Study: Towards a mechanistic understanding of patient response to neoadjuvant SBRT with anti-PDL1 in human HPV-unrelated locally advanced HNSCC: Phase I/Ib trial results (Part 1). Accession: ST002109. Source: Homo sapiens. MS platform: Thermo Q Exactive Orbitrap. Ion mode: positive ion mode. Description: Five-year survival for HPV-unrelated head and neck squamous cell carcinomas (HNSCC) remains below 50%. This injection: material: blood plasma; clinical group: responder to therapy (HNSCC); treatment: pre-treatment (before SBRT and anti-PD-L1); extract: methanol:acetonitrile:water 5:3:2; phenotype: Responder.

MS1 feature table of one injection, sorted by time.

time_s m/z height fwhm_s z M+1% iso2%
258 71.061 3.4e4 6 - - -
258 147.113 3.2e4 2 - - -
258 152.036 3.1e4 3 - - -
258 661.084 3.0e4 2 - - -
258 173.514 4.2e4 2 - - -
258 269.247 3.7e4 11 - - -
258 685.202 2.8e4 2 - - -
259 350.015 7.1e4 21 - - -
259 137.096 4.1e4 5 - - -
259 612.162 4.0e4 3 - - -
259 332.119 3.8e4 5 - - -
259 295.927 1.1e5 3 - - -
259 129.074 4.9e4 8 - - -
259 224.067 4.7e4 4 - - -
259 212.091 4.4e4 17 - - -
259 168.016 3.3e4 3 - - -
259 73.066 3.2e4 2 - - -
259 115.087 2.9e4 3 - - -
259 103.059 2.7e4 3 - - -
259 290.310 1.4e5 5 - - -
259 94.066 3.4e4 3 - - -
259 138.091 3.3e4 8 - - -
259 121.101 3.2e4 4 - - -
259 122.019 2.6e4 4 - - -
260 109.076 3.1e4 5 - - -
261 293.237 6.5e4 4 - - -
261 167.081 3.6e4 6 - - -
261 140.082 2.8e4 4 - - -
261 98.014 4.4e4 16 - - -
261 607.170 4.3e4 23 - - -
261 188.092 3.8e4 8 - - -
261 140.034 3.4e4 2 - - -
261 156.077 3.3e4 2 - - -
262 295.931 1.2e5 3 - - -
262 290.304 1.2e5 5 - - -
262 199.133 2.4e4 2 - - -
263 373.016 3.6e4 7 - - -
263 374.099 3.5e4 2 - - -
263 406.138 3.2e4 3 - - -
263 692.016 3.0e4 3 - - -
263 75.045 2.9e4 2 - - -
263 225.185 2.5e4 6 - - -
263 73.066 3.1e4 6 - - -
263 80.025 2.8e4 3 - - -
264 281.247 3.3e4 7 - - -
264 237.221 3.1e4 8 - - -
264 227.164 2.7e4 2 - - -
264 292.960 9.0e4 4 - - -
264 152.995 3.9e4 3 - - -
264 370.999 3.1e4 7 - - -
264 208.097 2.8e4 3 - - -
264 107.071 3.2e4 2 - - -
265 629.153 5.9e4 22 - - -
265 196.154 4.8e4 23 - - -
265 168.123 3.4e4 8 - - -
265 372.071 2.9e4 4 - - -
265 295.929 1.2e5 9 - - -
265 188.128 3.2e4 7 - - -
265 146.060 3.2e4 2 - - -
265 85.048 3.0e4 3 - - -
265 94.066 3.0e4 4 - - -
265 109.023 4.4e4 10 - - -
265 612.163 3.0e4 4 - - -
266 85.040 2.9e4 2 - - -
266 185.081 2.6e4 2 - - -
266 214.107 3.7e4 2 - - -
266 242.982 3.5e4 6 - - -
266 211.169 2.8e4 13 - - -
267 203.102 4.5e4 23 - - -
267 110.009 3.4e4 7 - - -
267 194.118 2.8e4 5 - - -
267 141.051 3.0e4 3 - - -
267 103.087 2.3e4 3 - - -
267 102.014 2.9e4 4 - - -
268 634.105 4.1e4 6 - - -
268 374.098 3.7e4 5 - - -
268 69.071 3.4e4 28 - - -
268 368.998 2.9e4 3 - - -
268 179.107 2.8e4 3 - - -
268 233.138 3.9e4 16 - - -
268 75.101 3.4e4 6 - - -
268 80.025 3.0e4 5 - - -
268 482.154 2.9e4 3 - - -
268 290.309 1.1e5 4 - - -
268 353.026 4.1e4 9 - - -
268 115.070 2.8e4 3 - - -
268 324.002 2.8e4 3 - - -
270 292.961 4.7e4 16 - - -
270 165.983 3.1e4 3 - - -
271 140.070 9.9e4 7 - - -
271 187.041 2.8e4 3 - - -
271 256.263 2.5e4 2 - - -
271 290.305 9.7e4 5 - - -
271 293.008 3.5e4 5 - - -
271 214.123 3.2e4 4 - - -
271 295.923 5.8e4 3 - - -
271 85.048 3.5e4 12 - - -
271 110.522 2.9e4 3 - - -
272 156.077 2.8e4 4 - - -
272 159.065 3.1e4 3 - - -
272 173.080 2.9e4 6 - - -
272 188.092 2.6e4 5 - - -
272 162.007 3.2e4 3 - - -
273 129.091 2.5e4 3 - - -
273 295.932 3.2e4 2 - - -
274 126.046 2.7e4 6 - - -
274 157.097 2.5e4 3 - - -
274 198.112 3.4e4 5 - - -
274 111.064 2.8e4 5 - - -
274 144.037 2.7e4 2 - - -
274 100.048 2.2e4 2 - - -
274 140.070 9.1e4 2 - - -
275 214.107 2.3e4 4 - - -
276 171.076 3.4e4 13 - - -
276 332.206 4.0e4 2 - - -
276 293.235 3.6e4 3 - - -
276 227.164 3.2e4 7 - - -
276 157.049 3.1e4 8 - - -
276 168.123 2.6e4 7 - - -
277 209.154 4.4e4 38 - - -
277 118.065 3.3e4 4 - - -
277 140.034 3.2e4 5 - - -
277 353.010 3.2e4 2 - - -
277 190.107 3.0e4 8 - - -
277 242.982 2.9e4 4 - - -
277 210.112 2.9e4 8 - - -
277 355.011 1.0e5 14 - - -
277 140.070 9.8e4 4 - - -
277 357.008 5.2e4 9 - - -
277 268.979 3.8e4 27 - - -
277 235.133 3.7e4 17 - - -
277 510.186 3.7e4 2 - - -
277 135.117 3.5e4 18 - - -
277 182.117 3.1e4 8 - - -
277 225.185 2.9e4 4 - - -
277 150.055 2.8e4 7 - - -
277 129.091 2.7e4 3 - - -
277 145.097 2.7e4 7 - - -
277 353.026 4.3e4 6 - - -
277 214.107 4.1e4 5 - - -
278 290.307 7.5e4 5 - - -
278 295.927 7.3e4 7 - - -
278 100.510 2.6e4 2 - - -
279 141.102 2.7e4 5 - - -
279 140.070 1.1e5 7 - - -
279 293.233 4.1e4 8 - - -
279 144.138 4.1e4 14 - - -
279 159.065 3.6e4 4 - - -
279 186.956 3.5e4 4 - - -
279 154.123 3.5e4 33 - - -
279 521.118 3.1e4 3 - - -
279 107.086 3.0e4 7 - - -
279 368.999 2.9e4 3 - - -
280 127.075 7.5e4 23 - - -
280 128.082 3.8e4 18 - - -
280 137.071 3.5e4 13 - - -
280 181.988 2.6e4 1 - - -
280 100.012 3.2e4 3 - - -
280 174.076 3.2e4 7 - - -
280 150.027 3.2e4 3 - - -
280 213.149 3.0e4 7 - - -
280 269.247 2.8e4 4 - - -
280 338.017 2.7e4 7 - - -
281 131.061 3.6e4 23 - - -
281 125.043 3.3e4 6 - - -
281 111.064 2.8e4 3 - - -
281 94.066 3.6e4 16 - - -
281 103.087 3.1e4 2 - - -
281 165.055 3.9e4 14 - - -
281 75.045 3.3e4 22 - - -
281 228.232 3.2e4 4 - - -
282 658.224 3.8e4 14 - - -
282 182.962 3.4e4 13 - - -
282 159.102 2.5e4 2 - - -
282 188.092 4.6e4 11 - - -
282 730.244 3.2e4 2 - - -
282 75.101 3.2e4 8 - - -
282 180.990 2.8e4 7 - - -
283 510.186 4.7e4 4 - - -
283 373.016 4.5e4 23 - - -
283 353.026 3.8e4 4 - - -
283 101.035 3.7e4 25 - - -
283 332.206 3.7e4 2 - - -
283 178.991 3.5e4 6 - - -
283 174.034 2.8e4 5 - - -
283 200.996 2.6e4 4 - - -
283 429.089 3.6e4 8 - - -
283 297.243 3.5e4 5 - - -
283 186.112 3.4e4 19 - - -
283 539.145 3.2e4 4 - - -
283 100.510 3.6e4 12 - - -
283 196.126 3.2e4 17 - - -
283 210.112 3.0e4 9 - - -
283 153.033 3.0e4 4 - - -
283 164.107 2.5e4 4 - - -
284 118.058 2.8e4 10 - - -
284 95.044 3.2e4 3 - - -
285 89.072 2.9e4 5 - - -
285 521.118 3.4e4 7 - - -
285 95.050 3.3e4 3 - - -
